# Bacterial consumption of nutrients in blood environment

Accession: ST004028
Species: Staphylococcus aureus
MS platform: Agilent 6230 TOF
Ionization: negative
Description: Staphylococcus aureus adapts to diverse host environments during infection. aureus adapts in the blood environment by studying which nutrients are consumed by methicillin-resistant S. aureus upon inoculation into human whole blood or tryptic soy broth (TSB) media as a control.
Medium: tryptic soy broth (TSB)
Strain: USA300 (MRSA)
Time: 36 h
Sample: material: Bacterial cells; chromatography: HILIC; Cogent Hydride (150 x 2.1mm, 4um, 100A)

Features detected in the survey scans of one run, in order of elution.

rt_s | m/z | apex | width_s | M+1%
649 | 945.417 | 1.8e4 | 8 | 57
649 | 368.075 | 7.1e3 | 5 | -
650 | 264.109 | 2.8e4 | 7 | 16
650 | 310.114 | 2.7e4 | 8 | 18
650 | 768.894 | 9.6e3 | 9 | 73
650 | 557.186 | 8.1e3 | 7 | -
650 | 358.046 | 6.4e3 | 10 | -
650 | 395.077 | 5.7e3 | 7 | -
651 | 297.102 | 2.4e4 | 5 | -
651 | 513.222 | 2.3e4 | 6 | 31
651 | 535.206 | 1.0e4 | 6 | -
651 | 333.084 | 8.4e3 | 8 | -
651 | 365.094 | 7.3e3 | 7 | -
651 | 355.062 | 6.9e3 | 8 | -
651 | 329.147 | 6.8e3 | 16 | -
652 | 411.059 | 7.5e3 | 6 | 37
652 | 1037.986 | 6.6e3 | 10 | -
653 | 420.164 | 2.4e4 | 6 | 29
653 | 479.228 | 1.8e4 | 7 | -
654 | 277.107 | 2.6e4 | 8 | -
654 | 720.301 | 1.8e4 | 9 | 40
654 | 355.122 | 1.8e4 | 7 | -
654 | 279.104 | 8.6e3 | 8 | -
654 | 304.123 | 6.1e3 | 4 | -
656 | 638.268 | 4.9e4 | 6 | 32
656 | 648.296 | 3.8e4 | 6 | 35
656 | 761.367 | 3.2e4 | 6 | 45
656 | 840.389 | 2.5e4 | 6 | 45
656 | 706.255 | 1.4e4 | 5 | 33
656 | 462.176 | 1.4e4 | 8 | 36
656 | 678.276 | 1.4e4 | 7 | 40
656 | 716.284 | 1.3e4 | 6 | 36
656 | 670.278 | 1.3e4 | 6 | 34
656 | 1183.609 | 1.1e4 | 6 | 60
656 | 774.242 | 1.0e4 | 7 | 47
656 | 426.196 | 9.7e3 | 6 | -
656 | 784.271 | 9.1e3 | 6 | 39
656 | 696.228 | 9.0e3 | 7 | -
656 | 898.347 | 8.5e3 | 6 | 45
656 | 764.214 | 7.5e3 | 6 | -
656 | 694.296 | 6.0e3 | 4 | -
656 | 842.230 | 5.9e3 | 6 | -
657 | 706.258 | 1.2e4 | 6 | 40
658 | 686.261 | 8.7e3 | 8 | -
658 | 697.240 | 6.7e3 | 9 | 58
658 | 686.752 | 5.7e3 | 9 | -
659 | 291.121 | 2.2e4 | 6 | -
659 | 493.244 | 1.2e4 | 7 | -
659 | 293.119 | 8.4e3 | 6 | -
660 | 369.137 | 1.7e4 | 7 | -
660 | 500.184 | 1.1e4 | 12 | -
660 | 571.131 | 9.8e3 | 6 | -
661 | 154.972 | 1.3e4 | 91 | -
661 | 509.040 | 8.7e3 | 36 | -
661 | 424.168 | 6.3e3 | 22 | -
661 | 153.973 | 6.1e3 | 27 | -
662 | 374.068 | 2.9e4 | 27 | -
662 | 335.060 | 2.0e4 | 76 | -
662 | 129.975 | 1.3e4 | 26 | -
662 | 353.008 | 1.1e4 | 45 | -
662 | 499.010 | 8.2e3 | 100 | -
662 | 103.975 | 7.1e3 | 25 | -
662 | 298.049 | 6.8e3 | 27 | -
662 | 756.268 | 6.5e3 | 11 | -
662 | 414.998 | 6.2e3 | 24 | -
663 | 130.956 | 1.9e4 | 82 | -
663 | 498.174 | 1.7e4 | 72 | -
663 | 363.036 | 1.5e4 | 28 | -
663 | 204.970 | 1.4e4 | 99 | -
664 | 651.346 | 2.1e4 | 5 | 41
664 | 160.914 | 7.5e3 | 86 | -
665 | 164.946 | 2.5e4 | 92 | -
665 | 441.053 | 1.2e4 | 105 | -
665 | 499.172 | 1.1e4 | 71 | -
665 | 90.124 | 1.0e4 | 8 | -
665 | 98.957 | 9.2e3 | 79 | -
665 | 420.996 | 7.0e3 | 80 | -
666 | 136.864 | 3.2e4 | 23 | -
666 | 92.927 | 2.5e4 | 84 | -
666 | 357.041 | 1.5e4 | 102 | -
666 | 306.918 | 8.3e3 | 95 | -
666 | 566.999 | 6.5e3 | 82 | -
667 | 481.238 | 6.9e3 | 6 | -
668 | 550.262 | 4.5e4 | 6 | 29
668 | 431.024 | 1.2e4 | 102 | -
668 | 479.223 | 1.0e4 | 6 | -
668 | 306.081 | 8.7e3 | 25 | -
668 | 681.355 | 6.8e3 | 6 | -
669 | 629.260 | 1.7e4 | 6 | -
669 | 375.065 | 1.6e4 | 27 | -
669 | 351.100 | 1.4e4 | 4 | 20
669 | 238.930 | 1.1e4 | 30 | -
669 | 651.243 | 8.9e3 | 6 | -
669 | 316.947 | 8.9e3 | 92 | -
669 | 1021.594 | 7.7e3 | 12 | -
669 | 315.129 | 7.7e3 | 6 | -
669 | 522.165 | 7.1e3 | 7 | -
669 | 365.034 | 5.8e3 | 27 | -
670 | 121.943 | 8.6e3 | 22 | -
670 | 553.230 | 6.7e3 | 7 | -
670 | 250.964 | 6.1e3 | 93 | -
670 | 307.079 | 5.7e3 | 15 | -
671 | 119.946 | 2.3e4 | 36 | -
671 | 667.341 | 1.2e4 | 5 | 52
671 | 547.118 | 1.2e4 | 6 | -
671 | 232.934 | 7.7e3 | 83 | -
672 | 466.268 | 1.4e4 | 5 | -
672 | 90.132 | 9.6e3 | 5 | -
672 | 291.166 | 8.0e3 | 8 | -
672 | 126.954 | 6.8e3 | 43 | -
673 | 140.985 | 2.9e4 | 102 | -
673 | 128.034 | 6.0e3 | 144 | -
673 | 1038.003 | 6.0e3 | 16 | -
674 | 744.338 | 6.6e3 | 6 | 68
675 | 547.239 | 1.8e4 | 5 | -
675 | 549.235 | 7.2e3 | 6 | -
675 | 548.234 | 5.8e3 | 7 | -
676 | 351.085 | 9.0e3 | 8 | -
676 | 319.067 | 8.2e3 | 5 | -
677 | 245.124 | 1.5e4 | 4 | -
677 | 397.081 | 1.3e4 | 6 | -
677 | 463.197 | 1.1e4 | 6 | -
677 | 703.350 | 1.0e4 | 6 | -
677 | 483.221 | 7.0e3 | 6 | -
678 | 267.106 | 9.1e3 | 6 | -
678 | 1035.840 | 7.4e3 | 5 | -
678 | 1044.485 | 7.2e3 | 5 | -
679 | 290.109 | 2.9e4 | 5 | -
679 | 228.116 | 1.6e4 | 7 | -
680 | 293.101 | 3.6e4 | 8 | -
680 | 316.114 | 3.0e4 | 8 | -
680 | 352.091 | 2.5e4 | 7 | -
680 | 371.124 | 1.9e4 | 7 | -
680 | 260.122 | 1.3e4 | 5 | -
680 | 354.091 | 9.9e3 | 7 | -
680 | 312.097 | 9.1e3 | 7 | -
680 | 430.109 | 8.4e3 | 7 | -
680 | 294.101 | 6.1e3 | 7 | -
681 | 495.226 | 2.5e4 | 7 | -
681 | 257.124 | 2.1e4 | 9 | -
681 | 501.247 | 1.7e4 | 4 | -
681 | 335.153 | 1.6e4 | 8 | -
681 | 554.216 | 1.3e4 | 6 | -
681 | 403.147 | 5.8e3 | 6 | -
682 | 375.151 | 3.4e4 | 4 | -
682 | 373.207 | 2.5e4 | 9 | -
682 | 695.299 | 2.3e4 | 3 | 37
682 | 317.141 | 1.5e4 | 4 | -
682 | 880.389 | 8.8e3 | 5 | -
682 | 439.194 | 7.1e3 | 4 | -
682 | 586.328 | 6.9e3 | 5 | -
683 | 414.143 | 1.5e4 | 7 | -
683 | 544.271 | 1.2e4 | 4 | -
683 | 590.331 | 1.1e4 | 7 | -
683 | 925.518 | 9.1e3 | 5 | -
683 | 582.292 | 7.4e3 | 6 | -
683 | 389.071 | 6.8e3 | 4 | -
683 | 252.029 | 6.8e3 | 6 | -
683 | 867.405 | 6.0e3 | 4 | -
683 | 738.391 | 6.0e3 | 4 | -
684 | 222.048 | 2.9e4 | 6 | -
684 | 399.101 | 1.6e4 | 4 | -
684 | 290.036 | 1.1e4 | 8 | -
684 | 212.020 | 1.0e4 | 8 | -
684 | 253.986 | 8.4e3 | 5 | -
684 | 736.385 | 7.5e3 | 4 | -
684 | 1120.953 | 6.0e3 | 4 | 64
685 | 338.096 | 1.6e4 | 4 | -
685 | 705.373 | 1.6e4 | 6 | 41
685 | 562.329 | 1.2e4 | 4 | -
685 | 462.214 | 8.6e3 | 6 | -
685 | 771.407 | 7.8e3 | 7 | 70
686 | 762.347 | 4.8e4 | 4 | -
686 | 531.277 | 4.0e4 | 5 | -
686 | 454.214 | 3.4e4 | 4 | -
686 | 768.340 | 2.3e4 | 5 | 46
686 | 224.102 | 2.3e4 | 6 | -
686 | 697.339 | 1.4e4 | 5 | -
686 | 513.259 | 1.2e4 | 6 | -
686 | 475.218 | 8.3e3 | 9 | -
687 | 834.415 | 3.0e4 | 4 | 48
687 | 494.271 | 2.8e4 | 5 | -
687 | 480.238 | 1.9e4 | 7 | -
687 | 578.328 | 1.8e4 | 4 | -
687 | 643.325 | 1.8e4 | 4 | -
687 | 637.331 | 1.6e4 | 4 | -
687 | 798.378 | 1.4e4 | 3 | -
687 | 667.364 | 1.4e4 | 4 | -
687 | 625.321 | 1.3e4 | 5 | -
687 | 565.310 | 1.3e4 | 4 | -
687 | 682.348 | 1.3e4 | 4 | -
687 | 470.252 | 1.2e4 | 5 | -
687 | 493.241 | 1.1e4 | 5 | -
687 | 722.356 | 1.1e4 | 4 | -
687 | 691.343 | 1.1e4 | 6 | -
687 | 907.470 | 9.8e3 | 3 | -
687 | 283.103 | 9.4e3 | 10 | -
687 | 611.302 | 8.9e3 | 5 | -
687 | 638.325 | 8.4e3 | 8 | -
687 | 483.225 | 7.1e3 | 7 | -
